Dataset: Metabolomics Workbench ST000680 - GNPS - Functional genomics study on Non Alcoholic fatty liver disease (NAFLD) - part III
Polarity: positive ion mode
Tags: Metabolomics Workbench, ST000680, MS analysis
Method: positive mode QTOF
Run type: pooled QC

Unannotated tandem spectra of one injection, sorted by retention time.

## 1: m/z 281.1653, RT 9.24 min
peak_list:
- [281.166, 0.294]
- [239.153, 0.021]
- [207.091, 0.157]
- [206.089, 0.078]
- [205.087, 0.039]
- [151.028, 1.000]
- [150.026, 0.801]
- [149.023, 0.548]
- [123.034, 0.033]
- [122.032, 0.039]
- [121.030, 0.043]

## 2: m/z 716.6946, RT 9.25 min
peak_list:
- [716.688, 1.000]
- [699.631, 0.008]
- [699.589, 0.022]
- [634.580, 0.011]
- [609.273, 0.006]
- [609.241, 0.007]
- [575.509, 0.022]
- [369.359, 0.010]
- [356.975, 0.005]
- [59.062, 0.117]

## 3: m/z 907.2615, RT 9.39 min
peak_list:
- [907.260, 1.000]
- [890.758, 0.005]
- [890.242, 0.014]
- [889.780, 0.008]
- [872.775, 0.007]
- [871.770, 0.015]
- [604.535, 0.008]
- [603.539, 0.021]
- [589.520, 0.022]
- [575.503, 0.008]
- [503.112, 0.009]
- [430.091, 0.078]
- [429.090, 0.085]
- [356.070, 0.045]
- [355.070, 0.063]
- [342.018, 0.018]
- [341.016, 0.028]
- [295.104, 0.007]
- [282.053, 0.010]
- [281.052, 0.022]
- [266.997, 0.005]
- [222.085, 0.009]
- [221.083, 0.023]
- [207.031, 0.008]

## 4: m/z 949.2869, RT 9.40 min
peak_list:
- [949.285, 1.000]
- [946.190, 0.009]
- [577.529, 0.005]
- [59.063, 0.026]

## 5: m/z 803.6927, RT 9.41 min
peak_list:
- [803.688, 1.000]
- [801.147, 0.018]
- [786.656, 0.017]
- [785.756, 0.059]
- [743.617, 0.028]
- [549.528, 0.015]
- [535.516, 0.014]
- [535.493, 0.016]
- [534.477, 0.035]
- [525.544, 0.012]
- [523.557, 0.011]
- [521.506, 0.056]
- [520.486, 0.012]
- [520.471, 0.012]
- [413.267, 0.508]
- [184.072, 0.011]
- [59.062, 0.052]

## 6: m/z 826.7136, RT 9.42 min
peak_list:
- [809.711, 0.224]
- [809.672, 0.091]
- [808.755, 0.411]
- [808.711, 0.199]
- [791.714, 0.208]
- [768.606, 0.154]
- [766.615, 0.061]
- [595.472, 0.048]
- [583.468, 0.089]
- [581.499, 0.047]
- [579.522, 0.095]
- [575.523, 0.088]
- [575.498, 0.134]
- [565.523, 0.410]
- [559.477, 0.058]
- [555.452, 0.058]
- [553.459, 0.271]
- [553.424, 0.081]
- [552.494, 0.104]
- [551.503, 1.000]
- [540.530, 0.143]
- [537.493, 0.362]
- [526.492, 0.090]
- [522.526, 0.594]
- [520.511, 0.090]
- [509.451, 0.067]
- [507.429, 0.055]
- [313.281, 0.078]

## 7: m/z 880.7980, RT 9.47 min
peak_list:
- [863.756, 0.446]
- [862.752, 0.070]
- [845.756, 0.392]
- [733.582, 0.047]
- [607.524, 0.043]
- [605.543, 0.747]
- [604.537, 0.848]
- [603.537, 0.282]
- [598.493, 0.070]
- [593.552, 0.030]
- [593.510, 0.033]
- [591.534, 0.675]
- [589.520, 0.317]
- [581.472, 0.359]
- [580.466, 0.350]
- [579.533, 0.051]
- [579.465, 0.116]
- [577.520, 0.572]
- [576.505, 0.030]
- [575.508, 0.350]
- [565.517, 0.150]
- [563.505, 1.000]
- [551.504, 0.055]
- [549.497, 0.040]
- [469.340, 0.033]
- [468.342, 0.034]
- [339.291, 0.046]
- [259.209, 0.049]

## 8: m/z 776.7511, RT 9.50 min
peak_list:
- [776.745, 1.000]
- [759.648, 0.016]
- [758.740, 0.157]
- [603.535, 0.015]
- [573.493, 0.016]
- [561.487, 0.035]
- [559.477, 0.011]
- [547.471, 0.041]
- [545.459, 0.026]
- [540.538, 0.122]
- [538.525, 0.019]
- [535.473, 0.019]
- [533.455, 0.046]
- [522.526, 0.311]
- [520.509, 0.023]
- [519.445, 0.029]
- [512.502, 0.027]
- [507.439, 0.096]
- [505.423, 0.090]
- [504.514, 0.026]
- [494.491, 0.079]
- [493.427, 0.012]
- [491.409, 0.024]
- [479.410, 0.041]
- [477.396, 0.038]
- [284.295, 0.022]
- [266.286, 0.015]
- [256.264, 0.014]

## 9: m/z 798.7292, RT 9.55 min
peak_list:
- [798.733, 1.000]
- [754.596, 0.009]
- [572.495, 0.005]
- [544.499, 0.010]
- [391.285, 0.122]
- [279.156, 0.013]
- [261.151, 0.008]
- [184.071, 0.006]
- [167.032, 0.009]
- [149.025, 0.027]

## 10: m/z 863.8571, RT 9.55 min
peak_list:
- [863.855, 0.728]
- [846.732, 0.071]
- [846.703, 0.025]
- [776.758, 0.030]
- [758.738, 0.045]
- [604.539, 1.000]
- [603.535, 0.342]
- [592.517, 0.031]
- [591.532, 0.051]
- [591.497, 0.038]
- [590.494, 0.041]
- [589.481, 0.055]
- [580.540, 0.023]
- [578.527, 0.098]
- [577.522, 0.083]
- [576.510, 0.062]
- [575.505, 0.033]
- [574.497, 0.022]
- [566.487, 0.022]
- [565.484, 0.031]
- [564.473, 0.360]
- [563.472, 0.179]
- [552.512, 0.040]
- [550.493, 0.099]
- [549.493, 0.059]
- [339.293, 0.022]
- [225.182, 0.029]
- [88.113, 0.071]

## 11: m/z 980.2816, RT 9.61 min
peak_list:
- [980.279, 1.000]
- [963.242, 0.029]
- [725.166, 0.006]
- [503.107, 0.140]
- [489.054, 0.005]
- [429.088, 0.157]
- [415.037, 0.029]
- [400.983, 0.006]
- [369.122, 0.013]
- [355.070, 0.110]
- [341.017, 0.058]
- [326.965, 0.006]
- [295.103, 0.021]
- [281.051, 0.103]
- [267.000, 0.008]
- [221.083, 0.046]
- [207.030, 0.015]
- [147.065, 0.010]

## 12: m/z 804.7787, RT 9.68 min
peak_list:
- [804.773, 1.000]
- [787.680, 0.023]
- [786.770, 0.253]
- [601.519, 0.015]
- [575.501, 0.021]
- [573.487, 0.087]
- [563.511, 0.022]
- [561.488, 0.087]
- [548.543, 0.010]
- [547.468, 0.050]
- [545.455, 0.018]
- [540.537, 0.054]
- [535.465, 0.025]
- [533.456, 0.194]
- [522.525, 0.485]
- [519.441, 0.061]
- [507.440, 0.111]
- [505.423, 0.049]
- [504.510, 0.023]
- [284.292, 0.014]
- [266.285, 0.014]

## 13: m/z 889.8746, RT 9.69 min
peak_list:
- [889.879, 0.178]
- [872.739, 0.227]
- [854.737, 0.044]
- [630.555, 0.086]
- [619.533, 0.030]
- [618.518, 0.057]
- [617.532, 0.029]
- [617.495, 0.025]
- [616.497, 0.050]
- [615.490, 0.028]
- [606.542, 0.053]
- [605.544, 0.050]
- [604.535, 1.000]
- [603.532, 0.408]
- [601.532, 0.027]
- [592.524, 0.039]
- [590.488, 0.374]
- [589.480, 0.162]
- [578.523, 0.125]
- [577.517, 0.081]
- [576.508, 0.216]
- [575.502, 0.106]
- [564.491, 0.029]
- [563.465, 0.025]
- [550.494, 0.115]
- [549.487, 0.058]
- [339.284, 0.023]
- [88.114, 0.029]

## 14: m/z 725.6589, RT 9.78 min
peak_list:
- [725.665, 1.000]
- [723.369, 0.010]
- [708.660, 0.035]
- [708.480, 0.011]
- [690.649, 0.348]
- [689.649, 0.011]
- [666.485, 0.014]
- [665.468, 0.087]
- [665.429, 0.010]
- [643.524, 0.043]
- [609.400, 0.015]
- [553.324, 0.010]
- [454.435, 0.045]
- [453.429, 0.024]
- [452.423, 0.014]
- [426.385, 0.165]
- [425.428, 0.008]
- [425.377, 0.093]
- [408.367, 0.009]
- [407.374, 0.014]
- [340.293, 0.032]
- [339.307, 0.008]
- [339.287, 0.030]
- [313.270, 0.014]
- [311.262, 0.011]
- [191.181, 0.011]
- [88.114, 0.009]
- [59.062, 0.034]

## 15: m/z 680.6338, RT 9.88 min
peak_list:
- [680.637, 0.183]
- [663.453, 1.000]
- [607.386, 0.318]
- [551.328, 0.181]
- [495.267, 0.189]
- [439.200, 0.043]
- [409.383, 0.055]

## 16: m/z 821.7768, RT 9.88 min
peak_list:
- [819.107, 0.030]
- [804.782, 0.042]
- [804.696, 0.127]
- [786.693, 0.028]
- [606.548, 0.064]
- [605.543, 0.060]
- [604.534, 0.093]
- [603.527, 0.071]
- [602.526, 0.032]
- [578.512, 0.347]
- [577.511, 0.354]
- [576.503, 0.241]
- [575.495, 0.143]
- [574.491, 0.053]
- [552.501, 0.025]
- [551.490, 0.051]
- [550.482, 0.854]
- [549.479, 1.000]
- [548.476, 0.562]
- [547.469, 0.142]
- [524.466, 0.142]
- [523.463, 0.221]
- [522.453, 0.420]
- [521.449, 0.425]
- [520.445, 0.232]
- [519.443, 0.052]
- [312.260, 0.030]
- [238.226, 0.021]

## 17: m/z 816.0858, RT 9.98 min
peak_list:
- [798.761, 0.574]
- [573.489, 0.851]
- [561.487, 0.561]
- [549.487, 0.476]
- [547.484, 0.158]
- [547.462, 0.238]
- [545.459, 0.474]
- [533.476, 0.156]
- [516.522, 1.000]
- [516.503, 0.231]
- [493.433, 0.150]
- [355.068, 0.064]
- [339.292, 0.374]
- [250.258, 0.214]
- [184.071, 0.898]

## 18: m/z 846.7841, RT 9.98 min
peak_list:
- [829.724, 0.449]
- [811.706, 0.102]
- [605.543, 0.078]
- [604.542, 0.057]
- [603.528, 0.267]
- [602.524, 0.181]
- [601.519, 0.186]
- [600.507, 0.058]
- [577.512, 0.551]
- [576.508, 0.437]
- [575.497, 1.000]
- [574.494, 0.774]
- [573.489, 0.299]
- [572.476, 0.031]
- [551.495, 0.068]
- [550.492, 0.083]
- [549.482, 0.786]
- [548.478, 0.660]
- [547.469, 0.608]
- [546.462, 0.331]
- [545.459, 0.108]
- [523.464, 0.067]
- [522.463, 0.069]
- [521.453, 0.061]
- [340.293, 0.040]
- [339.288, 0.044]
- [312.262, 0.053]
- [311.260, 0.058]

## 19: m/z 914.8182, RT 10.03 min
peak_list:
- [914.809, 1.000]
- [911.890, 0.006]
- [897.750, 0.079]
- [879.741, 0.023]
- [731.587, 0.006]
- [629.550, 0.013]
- [627.533, 0.018]
- [617.511, 0.006]
- [615.497, 0.030]
- [605.552, 0.008]
- [603.534, 0.242]
- [601.520, 0.040]
- [597.485, 0.007]
- [577.526, 0.008]
- [575.502, 0.015]
- [549.488, 0.007]
- [339.288, 0.029]
- [259.207, 0.006]
- [88.113, 0.204]

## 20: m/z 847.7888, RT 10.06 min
peak_list:
- [845.049, 0.021]
- [830.731, 0.170]
- [606.545, 0.021]
- [605.543, 0.021]
- [604.540, 0.089]
- [603.529, 0.031]
- [602.526, 0.030]
- [578.516, 0.365]
- [577.512, 0.373]
- [576.508, 1.000]
- [575.503, 0.530]
- [574.491, 0.134]
- [573.487, 0.052]
- [552.500, 0.021]
- [551.495, 0.027]
- [550.491, 0.069]
- [549.482, 0.048]
- [548.477, 0.594]
- [547.471, 0.386]
- [546.459, 0.069]
- [524.469, 0.033]
- [523.464, 0.050]
- [522.462, 0.036]

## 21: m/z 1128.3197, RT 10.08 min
peak_list:
- [1128.320, 1.000]
- [1111.293, 0.034]
- [651.144, 0.007]
- [577.124, 0.014]
- [503.108, 0.052]
- [429.090, 0.128]
- [415.043, 0.010]
- [369.122, 0.012]
- [355.071, 0.116]
- [341.016, 0.027]
- [295.104, 0.019]
- [281.051, 0.043]
- [221.084, 0.032]
- [207.033, 0.008]

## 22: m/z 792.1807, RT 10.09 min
peak_list:
- [577.511, 0.715]
- [551.483, 0.191]
- [549.480, 0.634]
- [547.478, 0.506]
- [523.455, 0.124]
- [521.441, 0.741]
- [493.430, 1.000]
- [313.282, 0.072]
- [285.233, 0.046]

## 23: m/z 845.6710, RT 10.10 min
peak_list:
- [843.045, 0.025]
- [828.719, 0.156]
- [810.712, 0.037]
- [604.539, 0.044]
- [603.535, 0.028]
- [602.524, 0.080]
- [601.519, 0.034]
- [600.509, 0.039]
- [578.525, 0.235]
- [577.519, 0.124]
- [576.509, 1.000]
- [575.505, 0.534]
- [574.492, 0.407]
- [573.490, 0.201]
- [572.477, 0.142]
- [571.474, 0.070]
- [550.491, 0.083]
- [549.487, 0.046]
- [548.477, 0.223]
- [547.473, 0.146]
- [546.462, 0.289]
- [545.458, 0.158]
- [524.478, 0.032]
- [522.461, 0.150]
- [521.457, 0.099]
- [340.293, 0.022]
- [339.290, 0.041]
- [313.275, 0.039]

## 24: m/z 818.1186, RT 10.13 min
peak_list:
- [801.730, 0.035]
- [801.689, 0.069]
- [603.555, 0.040]
- [577.511, 0.131]
- [575.518, 0.069]
- [575.502, 0.155]
- [575.485, 0.046]
- [573.488, 0.183]
- [551.503, 0.077]
- [550.499, 0.038]
- [549.536, 0.038]
- [549.491, 1.000]
- [547.512, 0.029]
- [547.470, 0.528]
- [545.457, 0.306]
- [523.500, 0.028]
- [521.462, 0.193]
- [519.474, 0.028]
- [519.451, 0.196]
- [495.445, 0.130]
- [339.289, 0.025]
- [313.276, 0.065]
- [281.047, 0.027]

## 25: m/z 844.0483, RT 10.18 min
peak_list:
- [827.727, 0.109]
- [827.706, 0.052]
- [603.544, 0.078]
- [603.520, 0.049]
- [601.525, 0.112]
- [601.492, 0.044]
- [577.544, 0.024]
- [577.518, 0.184]
- [575.503, 1.000]
- [575.460, 0.029]
- [574.501, 0.052]
- [573.525, 0.029]
- [573.485, 0.358]
- [571.468, 0.109]
- [563.496, 0.085]
- [549.501, 0.037]
- [549.482, 0.100]
- [547.482, 0.084]
- [547.450, 0.037]
- [545.457, 0.341]
- [544.527, 0.037]
- [543.454, 0.037]
- [521.463, 0.184]
- [520.434, 0.036]
- [339.286, 0.040]
- [313.273, 0.035]

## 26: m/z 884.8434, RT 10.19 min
peak_list:
- [867.742, 0.397]
- [866.834, 0.178]
- [849.733, 0.074]
- [641.549, 0.032]
- [627.535, 0.064]
- [625.514, 0.058]
- [615.534, 0.140]
- [613.519, 0.441]
- [611.506, 0.044]
- [603.535, 0.038]
- [601.517, 0.083]
- [599.502, 0.180]
- [589.519, 0.182]
- [587.502, 0.224]
- [585.487, 0.424]
- [575.503, 1.000]
- [573.486, 0.086]
- [563.502, 0.161]
- [561.487, 0.529]
- [559.469, 0.030]
- [549.488, 0.032]
- [547.470, 0.062]
- [339.288, 0.099]
- [325.273, 0.032]
- [311.257, 0.080]
- [289.250, 0.033]
- [275.235, 0.064]
- [257.225, 0.047]

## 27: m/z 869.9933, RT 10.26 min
peak_list:
- [853.708, 0.410]
- [851.735, 0.117]
- [627.547, 0.351]
- [617.528, 0.199]
- [603.537, 0.418]
- [603.512, 0.098]
- [601.518, 1.000]
- [600.522, 0.393]
- [599.503, 0.319]
- [587.501, 0.121]
- [577.509, 0.096]
- [575.510, 0.192]
- [573.493, 0.575]
- [571.478, 0.574]
- [549.488, 0.188]
- [547.466, 0.586]
- [339.289, 0.111]
- [313.275, 0.142]
- [233.176, 0.223]
- [89.116, 0.142]
- [88.115, 0.588]

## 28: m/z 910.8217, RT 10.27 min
peak_list:
- [907.874, 0.065]
- [893.761, 1.000]
- [892.842, 0.327]
- [875.752, 0.141]
- [651.526, 0.068]
- [641.550, 0.516]
- [639.537, 0.356]
- [637.516, 0.124]
- [627.532, 0.134]
- [625.514, 0.277]
- [623.502, 0.093]
- [615.534, 0.103]
- [613.520, 0.525]
- [611.504, 0.877]
- [603.533, 0.263]
- [601.520, 1.000]
- [599.503, 0.130]
- [589.518, 0.572]
- [587.504, 0.843]
- [585.485, 0.064]
- [577.521, 0.154]
- [575.504, 0.900]
- [573.488, 0.231]
- [565.519, 0.157]
- [563.503, 0.314]
- [561.490, 0.079]
- [339.290, 0.200]
- [311.259, 0.064]

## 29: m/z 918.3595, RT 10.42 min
peak_list:
- [918.355, 1.000]
- [614.898, 0.133]
- [613.893, 0.953]
- [612.886, 0.129]

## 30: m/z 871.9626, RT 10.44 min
peak_list:
- [871.950, 0.074]
- [868.981, 0.088]
- [855.770, 0.046]
- [854.721, 0.067]
- [853.779, 0.207]
- [853.748, 0.170]
- [629.545, 0.087]
- [604.557, 0.146]
- [603.535, 0.876]
- [602.557, 0.044]
- [602.513, 0.072]
- [602.494, 0.050]
- [601.519, 0.180]
- [599.499, 0.065]
- [591.539, 0.117]
- [589.520, 1.000]
- [577.498, 0.069]
- [576.508, 0.069]
- [575.513, 0.130]
- [575.491, 0.063]
- [573.492, 0.493]
- [549.503, 0.042]
- [549.483, 0.087]
- [548.484, 0.100]
- [547.491, 0.115]
- [339.294, 0.084]
- [313.287, 0.043]
- [121.098, 0.048]
